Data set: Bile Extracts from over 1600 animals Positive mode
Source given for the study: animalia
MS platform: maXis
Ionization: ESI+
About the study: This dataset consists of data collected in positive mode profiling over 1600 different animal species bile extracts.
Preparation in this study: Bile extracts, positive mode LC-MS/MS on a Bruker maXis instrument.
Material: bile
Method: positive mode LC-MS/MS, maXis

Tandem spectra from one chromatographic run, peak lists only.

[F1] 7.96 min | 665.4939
main peaks: 665.4949 / 184.0714 / 353.2284 / 200.9561
other peaks: 184.0433 / 277.1451 / 353.1636 / 313.2741 / 329.2336 / 253.0965 / 409.2596 / 185.0790 / 414.2763 / 371.9596 / 295.1594 / 282.8200 / 294.9359 / 246.1848 / 185.0601 / 205.0506 / 207.0596 / 277.1946

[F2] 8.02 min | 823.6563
main peaks: 423.3207 / 184.0724 / 441.3319 / 424.3234
other peaks: 442.3337 / 464.3466 / 185.0778 / 423.2191 / 425.3262 / 639.4910 / 424.2256 / 465.3476

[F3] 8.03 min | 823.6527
main peaks: 423.3206 / 184.0730 / 441.3301 / 424.3194
other peaks: 442.3348 / 185.0717 / 464.3460 / 146.9826 / 424.2472 / 639.4916 / 425.3347 / 186.0730 / 465.3404 / 763.4944 / 737.4658 / 764.4757 / 423.1859 / 641.4822 / 642.4848 / 765.4619 / 640.4853

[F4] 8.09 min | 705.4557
main peaks: 209.1151 / 263.1236 / 184.0737
other peaks: 210.1195 / 265.1439 / 365.2408 / 226.9404 / 264.1246 / 703.4886 / 413.2607 / 251.1257 / 349.2322

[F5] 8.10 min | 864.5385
main peaks: 184.0722 / 796.5527 / 737.4735 / 613.4809 / 738.4803 / 797.5480 / 614.4866 / 146.9852
other peaks: 615.4846 / 798.5614 / 164.9928 / 614.4277 / 481.2174 / 573.4892 / 679.4850 / 739.4777 / 184.0133 / 737.2822 / 737.3309 / 615.4045 / 864.5480 / 809.4797 / 681.5273 / 804.5095 / 682.5160 / 482.2433 / 796.3685 / 738.3346

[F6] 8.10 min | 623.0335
main peaks: 540.0077 / 623.0335 / 477.9872 / 558.0206 / 475.9811 / 413.9731 / 393.9713 / 331.9511 / 455.9908 / 415.9714
other peaks: 541.0038 / 351.9609 / 184.0724 / 478.9928 / 333.9451 / 539.9272 / 289.9348 / 291.9371 / 495.9929 / 267.9381 / 559.0209 / 212.9129 / 352.9343 / 373.9680 / 353.9482 / 247.9331 / 290.9276 / 287.9557

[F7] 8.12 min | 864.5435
main peaks: 796.5431 / 613.4786 / 737.4650 / 184.0715 / 797.5480 / 614.4793 / 738.4833 / 146.9844 / 798.5582
other peaks: 613.4199 / 797.4995 / 739.4814 / 737.3658 / 796.3875 / 862.4469 / 200.9470 / 146.9613 / 441.2547 / 475.3531 / 614.3899 / 518.3314 / 415.1930 / 735.4581 / 807.5237 / 861.5082 / 613.3436 / 737.2603 / 736.4853

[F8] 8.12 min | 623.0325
main peaks: 540.0043 / 623.0320 / 477.9882 / 558.0186 / 393.9694 / 455.9798 / 475.9933 / 413.9761
other peaks: 184.0701 / 351.9691 / 541.0028 / 415.9689 / 539.9205 / 287.9360 / 331.9536 / 289.9424 / 291.9413 / 391.9744 / 125.9917 / 329.9608 / 269.9469 / 395.9691 / 478.9954 / 557.9435 / 168.0049 / 336.9435 / 274.9379 / 340.3597

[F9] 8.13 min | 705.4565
main peaks: 209.1151 / 263.1223 / 184.0747 / 265.1401 / 226.9477 / 264.1329 / 210.1201
other peaks: 703.4837 / 185.0836 / 365.2335 / 174.9585 / 227.9491 / 295.1516 / 195.1052 / 419.2984 / 266.1313 / 367.1362 / 235.1255 / 184.0438 / 389.2189 / 365.1743 / 377.2924 / 168.9247 / 235.0623 / 379.2888 / 185.0552 / 703.4364

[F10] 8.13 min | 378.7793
main peaks: 184.0726
other peaks: 124.9966 / 185.0762 / 175.0309 / 107.0892 / 240.0998 / 176.0542

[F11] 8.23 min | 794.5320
main peaks: 611.4629 / 613.4760 / 735.4556 / 612.4652 / 184.0731 / 737.4709 / 794.5361 / 736.4613 / 146.9815
other peaks: 614.4805 / 738.4790 / 413.2644 / 185.0758 / 615.4934 / 573.4882 / 739.4711 / 611.2775

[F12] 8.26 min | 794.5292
main peaks: 611.4639 / 735.4523 / 184.0735 / 612.4684 / 613.4760 / 736.4586 / 737.4657 / 794.5279
other peaks: 146.9836 / 614.4818 / 738.4715 / 615.4842 / 739.4761 / 413.2611 / 185.0723 / 277.2125 / 479.2146 / 589.4873 / 612.3500 / 736.3431 / 735.2560 / 317.2101

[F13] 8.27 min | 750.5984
main peaks: 413.2639 / 414.2692
other peaks: 301.1409 / 184.0694 / 415.2725 / 189.0151 / 302.1472

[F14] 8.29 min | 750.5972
main peaks: 413.2655 / 184.0710 / 414.2650
other peaks: 301.1273 / 226.9500 / 415.2751 / 413.1268 / 184.0323 / 413.1552 / 411.3011 / 311.3109 / 114.0948 / 454.2986 / 747.6204 / 415.3177 / 301.0342 / 410.8478 / 195.1075 / 175.0222 / 185.0768

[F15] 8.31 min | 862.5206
main peaks: 735.4469 / 611.4576 / 736.4564 / 794.5415 / 184.0749 / 795.5271 / 612.4592 / 796.5515 / 613.4884 / 737.4432
other peaks: 200.9506 / 146.9702 / 146.9846 / 615.4910 / 736.3582 / 797.5516 / 738.4601 / 739.5031 / 185.0754 / 798.5345 / 226.9368 / 317.1700 / 614.4907 / 738.5114 / 795.4109 / 475.3557 / 310.9237 / 470.1414

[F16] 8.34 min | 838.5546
main peaks: 655.4877 / 184.0723 / 779.4795 / 657.5035 / 656.4937 / 781.4992 / 780.4757 / 838.5508 / 658.5089 / 146.9818
other peaks: 782.5031 / 185.0794 / 654.6038 / 226.9548 / 655.3676 / 781.4078 / 778.6277 / 735.4599 / 659.5157 / 164.9858 / 780.6263 / 656.3362 / 633.4989 / 362.9251 / 836.5465 / 776.6023 / 447.3496 / 652.6021

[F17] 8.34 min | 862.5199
main peaks: 735.4564 / 611.4668 / 184.0738 / 736.4583 / 794.5362 / 612.4679 / 795.5289 / 796.5457 / 146.9809 / 737.4655 / 613.4821 / 796.5038 / 226.9458
other peaks: 798.5502 / 738.4897 / 200.9530 / 615.4912 / 441.2292 / 795.4788 / 614.4857 / 611.3482 / 184.0423 / 277.2114 / 794.4128 / 737.4062 / 265.2636 / 739.4796 / 740.4818

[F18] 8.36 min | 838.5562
main peaks: 655.4912 / 779.4822 / 184.0735 / 657.5029 / 656.4937 / 838.5526 / 781.4979 / 780.4870 / 146.9814 / 658.5006
other peaks: 782.5135 / 226.9475 / 655.3784 / 654.6137 / 184.0406 / 200.9557 / 495.2043 / 778.5967 / 652.5906 / 336.9296 / 655.6069 / 611.4645 / 430.9077 / 164.9906 / 653.6044 / 780.3469 / 657.3394 / 104.1048

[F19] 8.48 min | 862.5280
main peaks: 441.2961 / 611.4556 / 442.2965 / 735.4593 / 184.0723 / 794.5293 / 736.4533 / 796.5427
other peaks: 795.5376 / 456.8471 / 737.4656 / 612.4777 / 615.4640 / 613.4836 / 475.3586 / 441.1770 / 798.5583 / 443.2894 / 447.2724 / 446.3575 / 226.9505 / 146.9783 / 795.4422 / 445.3395 / 797.5512 / 798.3716 / 739.4545 / 320.8740

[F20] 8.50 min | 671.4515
main peaks: 671.4531 / 200.9534 / 361.1891
other peaks: 209.1122 / 571.3828 / 184.0684 / 441.3092 / 333.2485 / 347.2190 / 261.1129 / 669.3710 / 483.3672 / 553.3565 / 362.2054 / 669.4739 / 95.0494 / 653.4336 / 331.1798 / 473.2869 / 293.2170

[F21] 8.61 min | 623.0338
main peaks: 623.0344 / 540.0089 / 477.9937 / 393.9674 / 226.9531 / 475.9929 / 558.0057 / 455.9889 / 455.9655 / 413.9712 / 289.9469 / 541.0053 / 331.9559
other peaks: 395.9620 / 457.9787 / 415.9745 / 200.9484 / 351.9316 / 351.9741 / 290.9375 / 353.9549 / 287.9461 / 373.9660 / 216.9186 / 478.9987 / 416.9458 / 539.8456 / 274.9350

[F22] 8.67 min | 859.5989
main peaks: 441.2971 / 184.0739 / 226.9500 / 442.3010 / 735.4459
other peaks: 200.9547 / 794.5264 / 611.4616 / 613.4880 / 612.4694 / 857.1967 / 244.9818 / 796.5403 / 675.5192 / 856.5787 / 547.6693 / 683.5056 / 336.9236 / 694.4033 / 739.5098 / 446.8940 / 270.9733 / 242.9319 / 443.3058 / 200.9041 / 614.7780 / 675.4461 / 404.9113

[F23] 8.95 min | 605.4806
main peaks: 200.9527 / 605.4741 / 603.4689
other peaks: 603.4351 / 349.2324 / 134.0210 / 219.0696 / 349.2057 / 603.3950 / 602.4586 / 321.2332 / 216.9215 / 209.1177 / 602.4933 / 136.0119 / 347.2108 / 219.0475 / 226.9613

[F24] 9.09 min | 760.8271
main peaks: 226.9516 / 216.9218 / 184.0754 / 158.9657 / 218.9186
other peaks: 200.9545 / 352.8948 / 135.0019 / 226.9090 / 420.8813 / 354.8927 / 485.3517 / 558.9233 / 633.5143 / 185.0795 / 499.3471 / 294.9283 / 242.8479 / 135.1153 / 341.1953 / 362.8965 / 360.3102 / 682.8123 / 421.2460 / 758.4178 / 337.1048

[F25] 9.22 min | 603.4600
main peaks: 603.4597 / 601.5077
other peaks: 347.2195 / 601.4011 / 600.4868 / 200.9484 / 349.2379 / 135.0297 / 600.5395 / 222.1063 / 263.1338 / 501.4272 / 527.4462 / 503.4341 / 488.4142 / 503.3994 / 433.3301 / 226.9072

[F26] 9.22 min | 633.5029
main peaks: 631.4845 / 226.9500 / 633.4979 / 158.9674 / 349.2280
other peaks: 350.2375 / 347.2216 / 631.3875 / 209.1083 / 630.4674 / 630.5233 / 249.1522 / 249.1258 / 377.2868 / 543.4603 / 377.2028 / 158.9132 / 294.9285 / 321.2404 / 567.4062 / 237.1513 / 333.2419 / 255.1064 / 585.5121 / 418.3348 / 500.3690 / 164.1004 / 321.1781

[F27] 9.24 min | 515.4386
main peaks: 515.4366
other peaks: 135.0032 / 184.8911 / 256.2649 / 291.2353 / 513.4343 / 226.9414 / 513.3831 / 176.0651 / 484.3718 / 375.3239 / 250.1922 / 175.0232

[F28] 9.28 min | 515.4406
main peaks: 515.4417 / 256.2590
other peaks: 513.4299 / 158.9601 / 283.2372 / 513.3712 / 513.3300 / 244.9744 / 226.9093 / 241.9839 / 512.5287 / 513.2861 / 277.2191 / 237.1261 / 120.0075 / 242.8492

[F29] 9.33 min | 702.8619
main peaks: 226.9506 / 158.9600
other peaks: 362.9197 / 294.9337 / 499.3732 / 200.9419 / 362.8869 / 226.9104 / 228.9547 / 295.0209 / 391.2897 / 305.6890 / 227.9559 / 304.9870 / 511.3984 / 324.8926

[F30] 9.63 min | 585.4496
main peaks: 585.4446 / 331.2205 / 226.9542
other peaks: 332.2263 / 244.9715 / 583.4751 / 200.9534 / 243.9505 / 158.9662 / 135.0014 / 216.9253 / 529.3731 / 107.9681 / 176.0487 / 244.9355 / 530.3737 / 583.4164 / 161.0885 / 215.0889 / 175.0081 / 515.4366

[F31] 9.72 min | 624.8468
main peaks: 622.0269 / 226.9514 / 216.9251 / 623.0106 / 158.9627
other peaks: 540.0042 / 621.9321 / 311.2994 / 340.3605 / 558.0126 / 477.9987 / 218.9239 / 200.9500 / 393.9759 / 621.4434 / 331.9585 / 621.8134 / 393.9404 / 289.9534 / 270.9815 / 351.9724 / 413.9799 / 541.0131 / 622.5162 / 340.3143 / 286.9807 / 540.9700 / 149.0154

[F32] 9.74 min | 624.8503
main peaks: 622.0281 / 216.9268 / 226.9540
other peaks: 540.0140 / 200.9506 / 158.9658 / 623.0270 / 218.9211 / 558.0097 / 477.9849 / 311.2917 / 476.0031 / 393.9670 / 340.3517 / 294.9426 / 341.3505 / 455.9765 / 622.8948 / 413.9826 / 621.4738 / 291.9294 / 312.2843 / 336.9313 / 541.0178 / 350.2196 / 477.9475 / 188.9821 / 204.9739

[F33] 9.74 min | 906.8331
main peaks: 226.9519 / 430.9162 / 362.9259 / 294.9413
other peaks: 158.9620 / 200.9548 / 227.9504 / 498.8987 / 218.9200 / 634.8467 / 216.9238 / 336.9243 / 437.1977 / 498.8457 / 164.9957 / 310.9677 / 295.9273 / 505.8779 / 200.8597 / 380.9591

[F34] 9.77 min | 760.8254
main peaks: 226.9513 / 216.9186 / 158.9665
other peaks: 218.9174 / 362.9286 / 352.8909 / 294.9333 / 420.8605 / 227.9562 / 354.9075 / 200.9504 / 420.8938 / 555.4517 / 559.4674 / 243.9320 / 336.9254 / 352.8514 / 421.8971 / 224.8812 / 284.8908 / 691.5696 / 553.3443

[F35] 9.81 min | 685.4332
main peaks: 685.4330

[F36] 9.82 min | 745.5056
main peaks: 200.9503 / 336.9254 / 685.4402 / 226.9471 / 270.9647 / 685.3847 / 686.4369
other peaks: 134.9979 / 158.9548 / 404.9082 / 686.3783 / 134.9709 / 687.3774 / 174.0495 / 162.0552 / 377.2747 / 200.9079 / 201.9376 / 685.3135

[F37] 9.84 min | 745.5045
main peaks: 200.9520 / 336.9259 / 270.9777 / 226.9493 / 685.4319 / 135.0019
other peaks: 158.9632 / 686.4340 / 404.9152 / 472.9165 / 472.8873 / 227.9551 / 743.6187 / 686.3661 / 216.9209 / 741.5084 / 310.3073 / 416.9760 / 685.3269 / 270.8595 / 294.9492 / 268.9467

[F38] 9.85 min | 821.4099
main peaks: 685.4334 / 686.4410 / 226.9508
other peaks: 687.4481 / 765.5115 / 216.9232 / 158.9579 / 641.5149 / 200.9509 / 336.9260 / 687.3853 / 226.9185 / 483.3998 / 156.1429 / 259.0680 / 765.4673 / 344.8773 / 766.4881 / 420.8891 / 620.6023 / 270.9792 / 185.0710 / 146.9843 / 642.5020 / 420.9327 / 184.0709 / 444.9167 / 606.4323

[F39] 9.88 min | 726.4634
main peaks: 685.4340 / 686.4358
other peaks: 687.4460

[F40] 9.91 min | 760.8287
main peaks: 226.9507 / 216.9242 / 218.9186 / 158.9614 / 200.9502
other peaks: 184.0735 / 352.8934 / 284.9061 / 336.9161 / 270.9636 / 294.9480 / 101.0735 / 244.9842 / 352.8533 / 354.8906 / 354.9569 / 420.8502 / 422.9301 / 218.8477 / 362.9301 / 286.0217 / 421.8966 / 252.9764 / 146.0509 / 165.0944 / 352.8111 / 353.8961 / 363.9157

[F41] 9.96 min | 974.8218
main peaks: 226.9521 / 362.9210 / 430.9109 / 498.8975
other peaks: 294.9412 / 158.9633 / 200.9535 / 270.9701 / 472.8940 / 498.8410 / 135.0014 / 566.8681 / 243.9391 / 354.8889 / 227.9556 / 434.8916 / 566.8169 / 634.8727 / 364.9183 / 279.1513 / 312.0027 / 162.0492 / 158.9348 / 228.9613 / 600.8324 / 515.8975

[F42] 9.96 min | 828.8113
main peaks: 226.9521 / 216.9220 / 158.9676 / 352.9009 / 642.5259 / 420.8895 / 218.9193
other peaks: 362.9243 / 200.9531 / 226.9221 / 284.9925 / 135.0031 / 430.8845 / 227.9583 / 430.9221 / 336.9251 / 165.1090 / 354.8909 / 420.8118 / 184.0693 / 431.9164 / 558.4736 / 294.9333 / 270.9712 / 642.4873 / 167.1232 / 210.1155 / 359.2309

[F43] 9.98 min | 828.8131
main peaks: 226.9508 / 216.9250 / 352.8998 / 200.9536 / 420.8512
other peaks: 362.9238 / 354.8767 / 218.9170 / 226.9005 / 336.9259 / 184.0701 / 158.9666 / 430.9080 / 488.8820 / 642.4585 / 284.9077 / 422.8927 / 166.0972 / 641.5185 / 553.4432 / 207.1244 / 356.0726 / 227.9560 / 711.6577 / 642.5081 / 556.8435 / 766.5215 / 806.0623

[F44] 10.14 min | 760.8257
main peaks: 226.9501 / 216.9230 / 158.9647 / 352.8885
other peaks: 354.8940 / 200.9565 / 294.9305 / 270.9790 / 362.9362 / 422.8609 / 218.9153 / 420.8940 / 227.9551 / 757.6250 / 336.9064 / 284.9135 / 430.8933 / 405.9276 / 135.0049 / 193.0629 / 293.9536 / 421.8984 / 426.1491 / 430.8607 / 243.9659 / 267.0826 / 435.1323 / 284.0046

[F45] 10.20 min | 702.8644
main peaks: 226.9523 / 158.9637
other peaks: 362.9229 / 294.9365 / 227.9545 / 430.9065 / 184.0712 / 200.9543

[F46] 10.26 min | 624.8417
main peaks: 622.0296 / 226.9539 / 216.9194 / 540.0049 / 623.0310
other peaks: 200.9521 / 158.9660 / 218.9115 / 558.0236 / 340.3524 / 475.9773 / 393.9724 / 331.9498 / 341.3628 / 352.9004 / 352.9481 / 331.9202 / 225.0248 / 415.9764 / 477.9895 / 395.9580 / 455.9915 / 353.9557 / 541.0070 / 308.9501 / 622.5743 / 285.9464 / 516.1378

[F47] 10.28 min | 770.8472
main peaks: 226.9509 / 158.9653
other peaks: 362.9255 / 430.9132 / 294.9384 / 184.0730 / 227.9530 / 498.8975 / 134.9946 / 430.8684 / 200.9473 / 228.9364

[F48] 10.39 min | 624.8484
main peaks: 622.0302 / 226.9486 / 623.0257 / 216.9240 / 540.0042
other peaks: 158.9644 / 558.0090 / 477.9837 / 218.9225 / 135.0042 / 200.9484 / 311.2815 / 331.9384 / 455.9819 / 540.9659 / 218.8883 / 415.9927 / 175.0311 / 413.9935 / 176.0653 / 475.9295 / 288.9375 / 333.9485 / 621.7062 / 393.8562 / 264.9151 / 252.9312

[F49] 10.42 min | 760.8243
main peaks: 226.9500 / 158.9645 / 216.9236 / 200.9516 / 284.9089
other peaks: 352.8861 / 184.0745 / 218.9187 / 294.9349 / 270.9660 / 422.8686 / 227.9585 / 354.8877 / 362.9195 / 284.9836 / 629.5861 / 549.1433 / 603.5769 / 423.1295

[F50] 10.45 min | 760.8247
main peaks: 226.9503 / 216.9239 / 158.9691 / 352.8813 / 200.9550 / 184.0768
other peaks: 420.8815 / 226.9120 / 227.9565 / 218.9224 / 354.8988 / 243.9378 / 362.9293 / 294.9232 / 430.8927 / 270.9786 / 488.8896 / 643.5369 / 230.0496 / 148.9814 / 101.0421 / 286.9115 / 184.0477 / 379.1282 / 176.0273

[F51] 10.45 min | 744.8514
main peaks: 200.9524 / 226.9494 / 336.9314 / 270.9796 / 158.9635
other peaks: 135.0062 / 202.9917 / 336.8733 / 271.9851 / 270.9246 / 201.9555 / 226.9170 / 265.9733 / 268.9423 / 472.9018 / 279.0135 / 368.0228 / 320.8791 / 404.8744 / 163.0776 / 428.9568
